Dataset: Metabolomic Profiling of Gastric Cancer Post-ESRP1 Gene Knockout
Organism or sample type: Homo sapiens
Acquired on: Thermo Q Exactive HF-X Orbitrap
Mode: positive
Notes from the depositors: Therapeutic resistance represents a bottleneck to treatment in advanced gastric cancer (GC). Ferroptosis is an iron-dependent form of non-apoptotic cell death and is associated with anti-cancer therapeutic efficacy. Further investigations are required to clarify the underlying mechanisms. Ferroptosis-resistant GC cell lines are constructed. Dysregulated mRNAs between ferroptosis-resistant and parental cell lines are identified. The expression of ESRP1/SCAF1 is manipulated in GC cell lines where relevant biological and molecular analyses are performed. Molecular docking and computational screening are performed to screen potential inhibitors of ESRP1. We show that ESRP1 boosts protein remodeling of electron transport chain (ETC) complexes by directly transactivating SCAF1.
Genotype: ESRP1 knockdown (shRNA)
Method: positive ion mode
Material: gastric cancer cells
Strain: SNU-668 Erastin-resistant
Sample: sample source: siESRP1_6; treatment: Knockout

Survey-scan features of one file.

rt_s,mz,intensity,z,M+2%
462,186.0436,1.1e7,-,-
462,246.9548,1.0e7,1,-
462,283.2820,9.7e6,-,-
462,283.0193,6.2e6,-,-
462,140.0380,2.7e6,-,-
462,281.2664,2.4e6,-,-
462,201.0693,1.5e6,-,-
462,82.0656,1.4e7,-,-
462,256.2631,7.0e6,1,-
462,245.9586,3.1e6,-,-
462,145.0171,3.1e6,-,-
462,158.0488,2.6e6,-,-
463,102.0342,1.4e7,-,-
463,90.5263,1.2e7,-,-
463,99.5315,2.8e6,-,-
463,204.0626,2.1e6,-,-
463,369.9374,2.0e6,-,-
463,160.0176,1.4e6,-,-
463,151.0437,4.3e6,-,-
463,82.5409,3.4e6,-,-
463,82.5520,3.0e6,-,-
463,170.0745,2.8e6,-,-
463,147.5159,1.5e6,-,-
463,112.9787,1.2e6,-,-
463,220.9809,1.1e6,-,-
463,123.0153,1.1e6,-,-
463,95.0475,7.2e6,-,-
463,70.0132,2.8e6,-,-
463,221.9418,1.3e6,-,-
463,170.0547,1.3e6,-,-
464,94.0631,3.3e6,-,-
464,271.9766,2.0e6,-,-
465,90.5263,1.2e7,-,-
465,81.5211,8.3e6,-,-
465,145.0094,1.5e6,-,-
465,93.0517,1.1e6,-,-
465,111.0394,4.3e6,-,-
465,168.0160,1.0e6,-,-
466,219.9843,1.5e6,-,-
466,286.0178,9.7e5,-,-
466,214.0044,9.6e5,-,-
466,318.9761,8.6e5,-,-
467,89.5453,1.6e6,-,-
467,134.0424,1.1e6,-,-
467,240.9525,8.0e5,-,-
467,138.0273,1.1e7,-,-
467,104.0624,4.6e6,-,-
467,141.9833,9.8e5,-,-
468,124.0374,8.1e5,-,-
468,94.0645,1.9e6,-,-
468,105.0613,1.3e6,-,-
469,142.0531,1.2e6,-,-
470,104.0624,3.2e6,-,-
470,95.0474,3.4e6,-,-
470,71.5301,8.0e5,-,-
470,112.0684,7.9e5,-,-
471,94.0643,1.5e6,-,-
471,114.0915,9.0e6,-,-
472,170.0575,1.1e6,-,-
472,142.0531,8.7e5,-,-
477,88.0761,7.0e6,-,-
477,103.1120,7.3e6,-,-
478,114.0735,6.8e6,-,-
